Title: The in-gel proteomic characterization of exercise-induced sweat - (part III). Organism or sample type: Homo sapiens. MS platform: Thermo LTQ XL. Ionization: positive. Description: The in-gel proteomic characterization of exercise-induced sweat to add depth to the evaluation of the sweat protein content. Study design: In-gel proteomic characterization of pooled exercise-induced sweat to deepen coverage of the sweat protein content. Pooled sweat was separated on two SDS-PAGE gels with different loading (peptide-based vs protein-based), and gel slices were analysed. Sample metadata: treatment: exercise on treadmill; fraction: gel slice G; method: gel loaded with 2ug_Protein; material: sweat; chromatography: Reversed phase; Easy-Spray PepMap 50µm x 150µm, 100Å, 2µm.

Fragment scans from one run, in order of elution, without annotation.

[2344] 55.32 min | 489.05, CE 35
245.27 11
353.07 14
373.80 23
374.59 11
375.27 32
376.02 13
391.46 10
394.97 22
396.31 14
399.20 11
401.15 999
417.94 43
418.77 35
425.18 13
429.14 92
430.19 74
441.73 21
443.11 15
444.81 28
446.72 16
447.86 29
450.27 15
450.90 11
452.40 18
453.21 23
461.05 27
467.95 13
469.06 51
470.29 158
471.13 260
472.18 11
489.24 18

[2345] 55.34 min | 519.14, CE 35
281.07 683
298.35 82
365.25 69
382.37 92
389.27 78
404.01 67
405.16 130
409.48 109
415.08 66
424.32 64
425.22 168
434.21 58
443.27 137
444.78 90
454.69 58
459.11 457
460.13 184
462.24 93
472.56 129
473.64 92
475.35 95
477.27 105
478.14 118
480.19 79
481.05 88
483.13 164
488.19 89
495.00 89
497.77 57
499.14 272
500.24 746
501.11 999
502.26 137
502.97 329
509.82 84
518.90 239

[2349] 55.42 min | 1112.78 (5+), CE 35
743.30 213
837.32 430
951.35 313
967.28 198
993.54 218
998.95 240
1002.41 380
1045.66 306
1053.75 999
1076.46 269
1081.72 198
1094.84 295
1129.78 264
1142.83 552
1175.45 268
1194.81 207
1201.45 246
1224.77 514
1225.44 245
1246.52 263
1248.74 257
1257.94 213
1258.69 488
1269.31 321
1281.96 243
1284.26 350
1332.58 218
1335.20 195
1343.32 329
1343.96 383
1360.37 639
1375.68 332
1398.54 272
1422.18 260
1468.41 404
1474.86 414

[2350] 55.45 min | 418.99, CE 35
245.29 26
259.18 24
283.20 26
304.88 27
307.05 25
318.32 25
319.32 22
324.27 67
325.12 67
328.19 76
329.03 182
330.11 347
331.04 94
345.10 32
347.81 52
355.83 32
359.09 100
360.01 114
362.31 37
372.27 43
373.17 49
374.28 47
374.94 53
376.51 27
377.32 42
378.26 39
381.57 22
382.55 90
390.79 25
398.37 29
399.34 91
400.46 446
401.17 999
402.17 29
403.10 136
418.76 54

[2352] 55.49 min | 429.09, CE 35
209.01 13
319.00 46
334.01 16
335.20 10
341.11 999
357.90 42
358.85 66
369.38 11
387.91 14
410.11 18
411.04 56

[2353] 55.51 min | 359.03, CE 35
261.10 15
265.00 40
266.99 22
267.98 59
269.11 196
270.10 232
271.19 101
273.06 15
288.01 61
295.22 16
296.89 10
299.84 14
301.26 15
302.39 11
312.66 17
313.41 12
314.38 14
315.10 14
317.36 32
318.06 22
323.20 24
327.03 97
330.47 21
339.49 23
341.00 999
342.07 52
343.04 45
344.79 20
359.19 19

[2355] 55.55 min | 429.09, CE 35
208.96 15
319.03 54
341.10 999
357.91 19
358.73 98
369.19 16
387.94 10
392.93 13
410.59 38
411.24 40

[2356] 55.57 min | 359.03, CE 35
232.86 15
245.99 11
261.09 19
265.11 20
267.96 35
268.99 130
270.03 196
271.00 99
286.99 18
288.05 29
288.85 12
310.84 11
313.03 25
314.38 12
315.23 34
316.66 11
317.84 37
326.96 106
330.57 20
334.60 13
338.20 16
339.06 29
341.01 999
342.02 26
342.98 24
344.63 15
358.91 31

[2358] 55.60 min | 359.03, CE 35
189.34 13
217.24 11
245.13 17
265.04 69
267.00 17
268.03 64
269.01 181
270.08 218
271.01 108
272.04 12
273.07 12
284.52 11
285.53 18
286.82 44
287.83 36
289.06 36
299.06 34
300.15 14
303.87 13
313.28 29
315.14 27
317.65 59
323.01 42
327.07 94
330.34 21
331.19 15
335.56 11
338.35 18
339.36 34
340.48 189
341.11 999
342.24 50
343.10 27
344.12 28
344.88 19
357.31 24

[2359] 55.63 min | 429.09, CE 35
208.81 12
318.94 52
335.13 12
341.04 999
358.23 54
358.90 68
369.03 20
370.11 14
385.31 15
388.02 15
410.37 37
411.17 58

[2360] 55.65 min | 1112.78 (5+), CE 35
779.43 245
836.71 230
951.46 300
952.94 265
953.93 415
959.27 776
1009.06 362
1045.85 441
1078.97 291
1089.25 257
1090.55 265
1097.05 314
1139.38 435
1158.02 454
1167.53 243
1171.23 253
1171.84 522
1191.93 295
1196.25 422
1197.09 287
1201.15 271
1202.08 453
1220.71 769
1224.92 747
1225.69 999
1248.24 294
1253.63 339
1259.68 235
1260.75 222
1282.80 409
1326.19 393
1335.36 435
1343.44 490
1437.97 558
1438.67 321
1481.39 246

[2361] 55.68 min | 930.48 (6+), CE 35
703.61 279
704.29 212
758.79 276
830.61 217
832.88 336
834.08 280
849.26 213
856.65 304
858.34 362
872.43 463
892.23 229
893.87 246
903.65 961
906.76 467
910.04 364
911.02 749
911.96 931
912.95 483
913.68 534
918.59 999
960.83 915
962.19 320
972.55 377
1000.87 233
1025.25 227
1038.70 238
1050.80 249
1077.37 422
1109.37 326
1110.46 229
1111.53 266
1138.55 915
1165.92 359
1198.48 952
1205.63 359
1354.70 365

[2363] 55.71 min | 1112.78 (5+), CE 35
932.75 310
959.14 301
980.26 300
1004.41 505
1024.00 302
1026.37 369
1035.86 349
1050.68 299
1053.27 657
1081.46 421
1090.41 308
1094.02 355
1099.93 436
1143.19 300
1155.31 613
1157.98 463
1171.99 483
1176.27 474
1184.72 411
1196.13 999
1201.22 331
1220.48 399
1225.07 744
1251.05 492
1253.65 478
1258.97 398
1269.31 305
1277.42 630
1282.27 631
1332.35 429
1335.02 379
1344.11 396
1347.26 292
1481.13 301
1488.38 316
1573.55 310

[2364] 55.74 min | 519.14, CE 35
281.13 985
298.64 141
337.15 71
363.23 65
383.03 102
404.82 182
405.75 62
415.40 73
422.44 62
425.16 256
427.56 56
459.24 552
460.03 227
473.15 111
474.42 134
475.46 128
477.39 65
478.02 386
479.32 56
481.43 100
482.51 293
483.30 120
489.68 54
491.54 62
493.90 69
494.99 111
498.61 66
499.99 586
500.63 505
501.27 999
502.26 180
503.12 355
504.25 59
508.38 71
509.98 61
518.94 124

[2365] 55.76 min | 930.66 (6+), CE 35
756.97 212
758.52 392
770.34 346
816.27 423
816.93 222
854.38 208
871.15 401
876.09 232
880.02 223
885.67 347
886.54 224
894.57 237
908.60 203
911.38 278
912.09 579
912.71 230
918.30 555
961.05 999
967.30 204
990.28 234
996.71 385
998.84 440
1001.06 271
1009.75 338
1014.38 238
1064.49 415
1104.74 231
1110.95 553
1125.66 240
1136.14 241
1138.31 597
1144.37 354
1152.62 355
1171.53 231
1205.44 269
1296.95 341

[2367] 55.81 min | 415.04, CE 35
301.00 20
321.13 32
326.94 999
344.20 22
344.91 91
354.89 11
356.12 17
357.09 12
369.19 12
371.13 13
373.01 12
373.89 20
379.27 11
386.22 24
387.16 13
394.20 10
395.37 18
396.31 61
397.16 140
399.01 54
415.19 16

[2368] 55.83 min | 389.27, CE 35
245.26 27
253.23 29
271.17 181
275.24 19
291.25 11
294.12 10
294.99 29
296.02 12
302.92 12
315.12 19
317.33 69
325.26 10
332.28 11
333.30 11
335.29 365
343.14 28
344.59 37
345.32 26
347.95 69
353.24 916
361.34 11
365.83 15
369.11 22
371.22 999
372.12 28
389.16 14

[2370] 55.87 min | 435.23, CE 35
183.12 497
208.70 24
210.98 57
213.14 115
303.12 23
321.08 136
322.31 35
323.01 223
324.90 45
335.00 33
341.19 98
342.01 29
345.04 35
355.29 29
360.89 66
363.31 79
375.68 82
376.35 38
378.27 504
379.33 999
381.13 29
384.96 34
389.13 40
389.99 44
391.81 36
393.05 106
394.04 189
398.47 26
399.20 138
407.08 31
411.40 25
415.28 129
416.45 345
417.24 699
418.20 68
427.41 31

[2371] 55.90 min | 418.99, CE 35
203.09 28
226.37 29
273.17 31
314.41 28
324.39 49
325.04 84
327.40 43
328.17 49
329.08 114
330.12 277
331.15 100
333.31 33
342.39 25
347.37 56
348.05 34
349.00 35
359.18 69
360.06 31
362.28 45
363.36 33
372.34 51
373.21 42
374.22 32
375.16 54
376.22 26
377.23 53
378.18 58
381.25 48
382.34 42
383.20 56
398.89 106
400.11 243
401.04 999
402.08 51
403.02 150
418.67 47

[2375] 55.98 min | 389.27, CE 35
156.21 10
209.01 16
253.18 25
271.28 128
275.10 27
275.93 11
277.13 17
295.19 56
296.09 48
297.33 14
312.76 11
315.05 13
317.24 93
327.46 11
330.27 24
332.96 11
334.84 56
335.49 241
343.02 29
345.09 22
347.51 38
348.21 33
353.23 855
360.89 22
369.20 34
371.15 999
372.23 43
373.87 14
378.83 27
388.94 51

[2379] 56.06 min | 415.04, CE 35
300.33 10
301.13 16
320.92 36
327.05 999
344.71 108
355.18 10
356.16 10
370.87 11
374.15 18
385.99 15
395.40 14
396.29 77
397.23 115
399.03 53

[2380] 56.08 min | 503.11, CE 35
221.14 82
249.18 18
265.10 32
280.58 46
281.18 999
297.63 31
298.24 35
298.85 88
341.10 170
357.40 16
367.12 37
388.25 30
389.07 21
408.43 17
409.17 31
414.66 69
415.26 296
429.42 18
439.24 26
442.97 30
443.89 91
445.04 16
456.34 18
457.34 17
459.10 56
460.99 28
461.83 31
466.19 29
467.05 36
474.02 15
482.79 41
483.84 35
484.50 153
485.14 203
486.08 20
502.98 16

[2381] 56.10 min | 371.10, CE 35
129.10 30
146.95 60
149.07 11
209.22 15
240.88 13
253.08 10
258.99 51
261.44 10
271.23 18
277.01 25
281.12 23
282.10 56
283.15 31
293.25 19
299.28 18
309.02 14
310.20 14
311.18 21
312.22 18
314.26 16
325.32 11
327.07 21
329.15 39
329.90 54
330.91 14
334.40 25
335.39 72
342.50 12
350.98 21
352.32 101
353.24 528
355.13 999
370.90 19

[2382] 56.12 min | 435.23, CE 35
183.05 146
210.99 65
212.91 74
244.39 39
304.08 43
320.63 105
321.55 48
322.88 285
325.14 120
336.41 56
339.09 94
341.10 133
347.08 42
349.16 41
361.27 49
374.28 79
376.06 139
377.30 72
378.43 187
379.37 485
381.01 94
388.36 41
389.53 82
391.17 50
393.82 236
398.86 147
404.90 43
407.03 57
410.88 73
411.93 104
415.04 81
416.31 86
417.13 999
418.13 71
418.78 55
434.96 126

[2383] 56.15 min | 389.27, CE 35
213.30 15
253.18 14
270.61 18
271.34 58
275.10 15
278.97 14
281.25 23
285.09 14
289.24 14
294.98 64
296.17 75
303.96 15
307.22 16
313.59 16
316.77 17
317.39 47
325.51 29
329.20 13
330.08 34
330.99 13
334.72 34
335.36 133
342.16 15
342.99 21
345.18 35
347.82 91
353.23 491
361.12 61
362.10 19
369.23 23
371.15 999
372.22 32
374.69 16
378.54 16
379.71 23
389.07 52

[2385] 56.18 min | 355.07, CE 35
267.06 999
269.00 23
284.90 179
308.44 12
336.22 36
337.04 35
339.19 41

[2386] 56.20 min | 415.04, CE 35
300.08 11
301.10 14
320.78 58
326.98 999
327.62 14
342.29 11
344.69 105
355.17 18
356.02 16
369.33 14
371.36 11
374.13 20
378.27 10
379.14 11
386.28 13
387.33 14
395.29 13
396.32 99
397.17 88
399.13 38
415.03 13

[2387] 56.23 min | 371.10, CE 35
128.98 54
146.99 51
227.03 10
239.29 12
240.36 13
241.20 11
243.15 20
259.07 67
267.00 16
271.30 18
277.20 10
281.33 42
282.15 53
283.01 35
297.23 13
299.27 17
307.18 13
310.98 21
317.06 18
325.31 36
326.08 10
327.09 19
329.18 27
330.04 27
334.35 27
335.34 130
342.14 12
343.31 15
350.48 25
351.39 12
352.58 167
353.35 476
355.18 999
370.94 17

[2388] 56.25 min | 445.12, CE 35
331.16 27
341.02 197
346.03 14
348.34 14
349.18 13
351.11 34
354.32 10
358.30 14
381.15 12
382.10 13
385.94 60
389.32 16
399.04 11
401.02 22
403.75 35
406.96 26
409.29 36
415.42 14
424.38 18
425.13 37
426.35 59
427.15 277
428.97 999
434.48 20
445.20 16

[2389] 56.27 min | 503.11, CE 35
221.07 56
264.98 18
281.05 999
297.38 16
298.80 74
323.36 10
327.02 22
341.06 104
358.78 14
367.16 25
389.02 49
407.21 15
408.10 11
409.01 49
414.49 56
415.12 227
438.97 12
440.69 10
443.71 67
444.50 11
449.29 13
457.16 18
458.11 17
459.06 24
461.18 14
462.13 26
467.18 59
475.22 12
482.23 15
483.07 20
484.43 157
485.27 167
486.12 13
502.82 34

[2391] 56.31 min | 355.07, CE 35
267.03 999
269.09 21
285.00 160
336.39 37
337.26 20
338.96 45

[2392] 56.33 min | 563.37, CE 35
271.14 103
273.20 105
331.34 331
341.02 204
371.03 150
387.57 106
389.32 308
390.29 129
401.14 210
429.30 251
436.95 80
447.44 104
448.86 216
449.50 120
466.60 78
469.03 162
475.00 399
485.06 89
487.37 387
488.68 178
492.33 108
503.77 593
505.47 730
506.58 103
517.28 87
518.60 175
521.20 83
522.07 195
525.21 93
527.16 387
543.04 172
544.61 396
545.29 999
546.35 255
554.40 88
563.16 80

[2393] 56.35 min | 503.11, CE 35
221.21 50
249.06 13
265.00 32
281.15 999
297.66 15
298.83 55
341.01 88
355.14 18
366.26 13
367.01 16
388.79 35
389.53 12
390.32 12
404.65 11
408.97 23
415.05 259
429.41 12
443.05 29
443.96 81
446.05 20
457.24 18
459.24 17
460.66 11
462.00 30
465.09 15
467.24 40
482.48 18
484.17 42
485.12 200

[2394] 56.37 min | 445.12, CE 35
221.07 18
223.08 12
264.13 11
297.14 18
299.22 10
315.17 11
330.90 36
333.19 13
341.11 260
342.98 11
351.06 62
358.63 20
365.37 15
371.08 11
382.28 15
385.21 17
386.02 50
399.17 21
401.13 30
402.92 12
403.95 82
407.99 12
409.08 42
415.51 22
417.12 18
424.92 25
426.37 73
427.19 313
429.13 999
436.53 17
445.12 40

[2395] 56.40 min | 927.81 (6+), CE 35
758.16 339
762.17 405
780.28 275
829.19 325
854.11 467
858.55 239
867.63 390
881.85 438
895.53 226
903.70 294
907.29 184
908.92 381
909.64 230
911.55 224
943.94 220
957.19 417
958.37 210
968.52 318
996.72 270
1009.24 453
1070.86 188
1090.56 172
1111.51 176
1129.56 467
1132.28 178
1144.76 722
1145.50 196
1157.57 361
1158.28 197
1179.69 999
1192.37 247
1193.15 180
1201.27 319
1202.00 250
1274.88 178
1296.88 375

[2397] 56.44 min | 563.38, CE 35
271.33 127
273.31 78
313.09 125
329.25 80
331.31 322
341.19 90
348.97 78
371.28 236
387.29 117
389.16 295
401.14 56
402.98 41
427.03 167
429.31 322
430.62 72
445.58 223
447.30 200
449.16 206
469.07 82
475.11 350
486.26 63
487.44 306
488.65 43
499.23 41
500.07 47
503.40 180
504.14 237
505.53 622
506.60 150
519.57 89
525.13 107
527.13 94
535.25 57
544.94 999
546.30 170
563.44 90

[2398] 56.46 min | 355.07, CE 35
267.03 999
268.99 16
284.91 154
314.05 11
336.23 30
337.11 27
339.14 46

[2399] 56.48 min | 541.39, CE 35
175.02 303
233.13 424
251.37 47
290.95 329
334.31 53
348.94 165
356.44 76
395.31 46
404.85 58
408.22 43
422.97 66
427.17 189
442.38 47
444.21 47
445.47 53
447.09 158
460.95 44
465.44 74
470.50 52
478.92 44
480.75 45
482.05 251
495.45 55
496.36 86
497.33 141
498.49 47
503.47 46
504.94 124
506.14 61
507.60 44
513.47 50
520.98 194
522.36 263
523.11 999
524.18 270
528.57 89

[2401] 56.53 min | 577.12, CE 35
221.02 470
265.15 133
273.29 221
281.17 584
287.04 95
298.66 74
313.25 198
331.29 141
345.10 247
355.08 473
371.31 156
401.00 74
403.41 178
415.15 325
429.31 78
440.16 133
463.13 391
481.06 110
482.91 289
484.15 146
489.08 270
517.41 526
518.28 314
520.20 74
523.20 75
531.11 297
532.91 325
535.88 94
540.70 122
542.37 84
548.54 71
557.40 225
558.52 999
559.32 991
560.37 77
567.66 102

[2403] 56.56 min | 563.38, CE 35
215.17 76
271.18 106
273.30 420
313.19 221
329.31 300
331.21 459
340.97 159
371.35 712
372.43 89
387.39 408
389.21 431
390.16 95
401.18 77
426.98 132
429.39 759
430.50 129
445.38 224
447.38 405
449.26 154
468.85 183
469.93 97
475.16 404
487.38 993
488.49 173
503.71 366
505.35 999
506.45 190
516.25 80
521.69 190
524.90 105
527.22 170
543.17 145
544.66 368
545.29 976
546.10 135
546.86 83
